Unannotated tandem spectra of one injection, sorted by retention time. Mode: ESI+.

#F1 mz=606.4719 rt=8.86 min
+++ (>30%): 606.4711 | ++ (10-30%): 597.9548, 598.4582 | + (<10%): 173.1513, 175.1352, 231.1991, 269.7204, 525.4537, 529.4088, 598.9590

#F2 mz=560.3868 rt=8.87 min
+++ (>30%): 463.3997, 480.4285 | ++ (10-30%): 133.0831, 313.3100, 464.3993, 481.4294, 485.3800 | + (<10%): 175.0166, 255.1987, 284.2720

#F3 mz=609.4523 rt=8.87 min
+++ (>30%): 597.9529, 606.4656, 606.9689, 607.4690, 609.4434 | ++ (10-30%): 173.1525, 529.4027, 598.4570, 600.4297, 600.9341

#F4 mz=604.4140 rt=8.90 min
+++ (>30%): 115.1120, 173.1542, 231.1966, 233.1744, 269.7187, 507.4245, 524.4522 | ++ (10-30%): 117.0908, 347.2812, 508.4323

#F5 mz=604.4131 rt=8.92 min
+++ (>30%): 173.1539, 507.4206, 524.4487 | ++ (10-30%): 115.1120, 117.0927, 231.1965, 233.1725, 508.4288, 525.4501, 526.4578

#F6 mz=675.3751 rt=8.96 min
+++ (>30%): 675.3741 | ++ (10-30%): 555.4218 | + (<10%): 151.0361, 269.1786, 283.1198, 529.4028, 571.4265, 595.4684, 672.4880, 673.4987

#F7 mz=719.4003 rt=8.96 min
+++ (>30%): 719.4001 | ++ (10-30%): 599.4507, 631.3668 | + (<10%): 117.0923, 135.1114, 321.2601, 345.1988, 457.0259, 555.4119, 619.7722

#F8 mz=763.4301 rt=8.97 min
+++ (>30%): 763.4222 | ++ (10-30%): 643.4841, 644.4777, 645.4733, 675.3776 | + (<10%): 201.1153, 204.1861, 393.0389, 491.0792, 676.3661

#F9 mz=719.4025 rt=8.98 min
+++ (>30%): 599.4482, 719.3992 | + (<10%): 142.9379, 239.0884, 295.2192, 417.9865, 600.4487, 640.5408, 716.4839, 717.3601

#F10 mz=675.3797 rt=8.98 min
+++ (>30%): 675.3762 | ++ (10-30%): 555.4186, 556.4283 | + (<10%): 142.9348, 239.0895, 265.0993, 595.4807, 597.5137, 663.4529, 672.4846

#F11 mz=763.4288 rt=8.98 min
+++ (>30%): 763.4238 | ++ (10-30%): 142.9438, 643.4781, 644.4816, 662.4951 | + (<10%): 125.0920, 245.1486, 283.1144, 663.5060, 744.7625

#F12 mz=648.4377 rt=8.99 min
+++ (>30%): 568.4775, 573.4304 | ++ (10-30%): 551.4556, 552.4564, 569.4827, 570.4990, 646.4307 | + (<10%): 593.4875, 607.4305, 622.9835

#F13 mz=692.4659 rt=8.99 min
+++ (>30%): 612.5054, 613.5120 | ++ (10-30%): 595.4805, 617.4572 | + (<10%): 133.0807, 141.1607, 211.1508, 272.2075, 596.4898, 609.4047

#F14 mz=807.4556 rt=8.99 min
+++ (>30%): 687.5071, 807.4479 | ++ (10-30%): 688.4998 | + (<10%): 127.1125, 233.1768, 283.1164, 532.8575, 559.0327, 707.5154, 719.3759

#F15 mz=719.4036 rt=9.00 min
+++ (>30%): 719.3990 | ++ (10-30%): 599.4485 | + (<10%): 142.9468, 237.0760, 239.0822, 397.7990, 524.0369, 600.4576, 618.4630, 717.3444

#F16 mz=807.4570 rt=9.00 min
+++ (>30%): 687.4988, 807.4512 | ++ (10-30%): 239.0854, 556.4316, 688.5076, 706.5170, 707.5149 | + (<10%): 280.7163, 677.4921, 804.5833

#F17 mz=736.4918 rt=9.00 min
+++ (>30%): 656.5317, 657.5325 | ++ (10-30%): 639.5015, 641.5268, 658.5357, 661.4766 | + (<10%): 135.1206, 572.2726, 674.5043, 677.3886

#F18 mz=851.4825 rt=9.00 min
+++ (>30%): 731.5305, 851.4779 | ++ (10-30%): 655.9623, 687.5009, 733.5319, 750.5325, 763.4261, 808.0021 | + (<10%): 675.9739, 732.5294

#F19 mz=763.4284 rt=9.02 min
+++ (>30%): 763.4274 | ++ (10-30%): 643.4725, 644.4826, 662.4911 | + (<10%): 599.4404, 645.4914, 659.4739, 663.5009, 664.4824, 760.5660

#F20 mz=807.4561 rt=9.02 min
+++ (>30%): 807.4509 | ++ (10-30%): 687.4996, 706.5150, 707.5167 | + (<10%): 287.1466, 434.3461, 509.4174, 523.4732, 688.5094, 778.4517

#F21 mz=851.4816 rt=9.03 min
+++ (>30%): 731.5303, 851.4750 | ++ (10-30%): 732.5405, 733.5445, 749.5302, 750.5461, 751.5527 | + (<10%): 109.1035, 808.0031, 808.9907

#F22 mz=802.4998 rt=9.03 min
+++ (>30%): 705.5151, 706.5166 | ++ (10-30%): 687.5006, 707.5234, 719.3902 | + (<10%): 109.1035, 125.0744, 453.3529, 688.5027, 701.5677

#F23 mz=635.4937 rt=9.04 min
+++ (>30%): 635.4874 | ++ (10-30%): 173.1535, 626.9792, 627.9836 | + (<10%): 115.1112, 175.1388, 233.1749, 298.7381, 627.4764, 632.5499

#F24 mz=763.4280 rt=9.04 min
+++ (>30%): 643.4754, 763.4247 | ++ (10-30%): 644.4802, 661.4703 | + (<10%): 119.0865, 135.0028, 281.1430, 286.1354, 645.4757, 662.4897

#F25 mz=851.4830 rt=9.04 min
+++ (>30%): 731.5308, 851.4718 | ++ (10-30%): 732.5344, 750.5346, 751.5315, 763.4434 | + (<10%): 227.2075, 255.0398, 599.4457, 627.9313

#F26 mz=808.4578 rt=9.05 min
+++ (>30%): 687.5046, 808.4522 | ++ (10-30%): 151.0313, 411.8635, 688.4907, 707.5150 | + (<10%): 239.0885, 625.8108, 705.5350, 752.8544

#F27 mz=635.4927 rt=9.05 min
+++ (>30%): 635.4891 | ++ (10-30%): 626.9759, 627.4794 | + (<10%): 115.1113, 117.0913, 173.1552, 269.7166, 627.9696, 629.4499, 629.9572

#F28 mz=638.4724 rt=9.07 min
+++ (>30%): 635.4890, 635.9891, 636.4924, 638.4694 | ++ (10-30%): 173.1557, 231.1982 | + (<10%): 115.1125, 369.2542, 626.9704, 629.4552

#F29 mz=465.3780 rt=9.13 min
+++ (>30%): 109.1034, 139.1131, 164.9957, 197.1928, 210.2129, 269.1459, 311.1772, 421.3588, 426.2704, 449.3945

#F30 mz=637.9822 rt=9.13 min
+++ (>30%): 626.9693, 635.4890, 635.9916 | ++ (10-30%): 115.1107, 173.1555, 311.2228, 627.4729, 629.4313, 629.4720, 629.9581

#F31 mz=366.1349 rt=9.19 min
+++ (>30%): 134.0872, 141.1182, 144.1384, 157.1191, 184.8976, 185.8905, 211.1046, 305.1359, 305.2019, 347.3177

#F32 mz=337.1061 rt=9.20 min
+++ (>30%): 337.1027 | ++ (10-30%): 192.1442 | + (<10%): 139.9891, 145.9738, 151.0995, 191.1479, 191.9128, 253.1949

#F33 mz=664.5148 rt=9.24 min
+++ (>30%): 664.5110 | ++ (10-30%): 656.5005 | + (<10%): 115.1125, 117.0908, 173.1527, 175.1348, 231.1918, 655.9951, 662.4904, 662.5364

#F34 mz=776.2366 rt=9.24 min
+++ (>30%): 225.0430, 281.0529, 299.0639, 371.0994, 372.1006, 446.1227 | ++ (10-30%): 223.0626, 355.0729, 373.0953, 445.1215

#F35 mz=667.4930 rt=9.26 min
+++ (>30%): 664.5148, 665.0113, 665.5139, 667.4852 | ++ (10-30%): 115.1127, 173.1527, 655.9943, 656.5021, 657.0205 | + (<10%): 233.1717

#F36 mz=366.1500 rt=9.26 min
+++ (>30%): 123.1165, 192.8700, 198.8689, 200.0201, 251.0707, 252.0482, 256.8560, 325.1419, 336.9048, 364.3519

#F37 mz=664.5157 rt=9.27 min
+++ (>30%): 664.5098 | ++ (10-30%): 655.9993 | + (<10%): 115.1100, 117.0912, 173.1537, 175.1335, 298.7484, 656.5037, 657.0015, 658.4760

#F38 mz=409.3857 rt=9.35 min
+++ (>30%): 409.3859 | ++ (10-30%): 133.1003, 169.1952, 177.1626, 205.1959, 271.2441, 287.2715, 327.3062, 339.3015, 353.3271

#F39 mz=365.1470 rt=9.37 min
+++ (>30%): 107.9642, 120.0931, 151.0934, 161.1342, 174.0839, 204.0098, 205.1132, 237.1065, 255.2206, 284.8384

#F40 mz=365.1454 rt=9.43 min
+++ (>30%): 113.0192, 158.9636, 347.3332

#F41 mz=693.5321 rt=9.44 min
+++ (>30%): 693.5303 | ++ (10-30%): 174.1581 | + (<10%): 115.1115, 173.1547, 283.2704, 607.1759, 679.4548, 685.0105, 685.5267, 691.5383

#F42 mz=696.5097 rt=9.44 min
+++ (>30%): 693.5312, 694.0319, 694.5286, 696.5040 | ++ (10-30%): 231.1934, 496.3406, 685.0050, 685.5201, 687.5009, 693.6204

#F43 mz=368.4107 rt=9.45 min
+++ (>30%): 148.0627, 366.1407, 366.2897 | ++ (10-30%): 109.9670, 151.1477, 158.9669, 173.0599, 218.8849, 303.1527, 353.2275

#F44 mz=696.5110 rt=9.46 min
+++ (>30%): 693.5316, 694.0344, 694.5367, 696.5141 | ++ (10-30%): 173.1535, 685.0328 | + (<10%): 231.1970, 233.1721, 685.5244, 687.5054

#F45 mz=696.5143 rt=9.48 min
+++ (>30%): 693.5308, 694.0314, 694.5386, 696.5112 | ++ (10-30%): 115.1106, 173.1531 | + (<10%): 117.0913, 231.1982, 233.1741, 685.0249

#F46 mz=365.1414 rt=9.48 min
+++ (>30%): 109.9732, 128.9867, 149.0174, 158.9637, 243.1034, 286.2834, 300.9035, 322.2659, 351.2239

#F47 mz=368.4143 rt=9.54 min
+++ (>30%): 111.1229, 153.1300, 235.1148, 324.3285, 366.1436 | ++ (10-30%): 139.0030, 180.0869, 233.1435, 329.2740, 346.1377

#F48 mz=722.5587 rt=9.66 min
+++ (>30%): 722.5539 | ++ (10-30%): 173.1548, 714.0533, 714.5408, 719.5686, 720.0443, 720.2980, 720.4368, 720.7979, 721.0239

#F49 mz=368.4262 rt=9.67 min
+++ (>30%): 368.4251 | ++ (10-30%): 324.3367 | + (<10%): 146.9135, 215.1800, 243.2165, 268.2695, 326.8831, 353.3959, 366.1433

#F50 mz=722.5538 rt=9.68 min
+++ (>30%): 722.5526 | ++ (10-30%): 117.0898 | + (<10%): 115.1155, 174.1536, 177.0855, 233.1718, 714.0449, 714.5322, 719.5400, 720.5216

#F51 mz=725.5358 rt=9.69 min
+++ (>30%): 722.5499, 723.0573, 723.5541, 725.5323 | ++ (10-30%): 115.1087, 117.0927, 173.1544, 722.3253 | + (<10%): 175.1308, 510.8809

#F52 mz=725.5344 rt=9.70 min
+++ (>30%): 722.5514, 723.0519, 723.5544, 725.5291 | ++ (10-30%): 173.1543, 716.5197, 723.3270 | + (<10%): 111.1166, 115.1154, 714.5399

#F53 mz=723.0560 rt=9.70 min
+++ (>30%): 723.0522 | ++ (10-30%): 115.1155, 117.0903, 173.1550, 175.1370, 721.3160 | + (<10%): 177.0953, 714.0250, 714.5172, 720.4768

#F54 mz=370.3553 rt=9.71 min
+++ (>30%): 368.4270 | ++ (10-30%): 370.3511 | + (<10%): 107.0881, 121.1062, 148.1181, 163.1444, 176.1467, 202.1712, 324.3223, 325.3205

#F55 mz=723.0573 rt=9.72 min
+++ (>30%): 723.0566 | ++ (10-30%): 117.0951, 173.1551, 714.0467, 721.3207 | + (<10%): 206.1254, 233.1744, 289.2344, 313.2078, 371.2365

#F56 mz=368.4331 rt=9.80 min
+++ (>30%): 123.9428, 147.1158, 184.8862, 197.9809, 216.9214, 243.9458, 285.0398, 324.3257, 325.3209, 366.1371

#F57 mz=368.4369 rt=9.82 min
+++ (>30%): 137.1341, 145.1021, 161.0082, 162.1354, 175.1534, 184.8891, 201.1689, 243.9394, 321.8699, 366.1392

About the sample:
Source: Homo sapiens
Acquired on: maXis
Material: skin swab
Title: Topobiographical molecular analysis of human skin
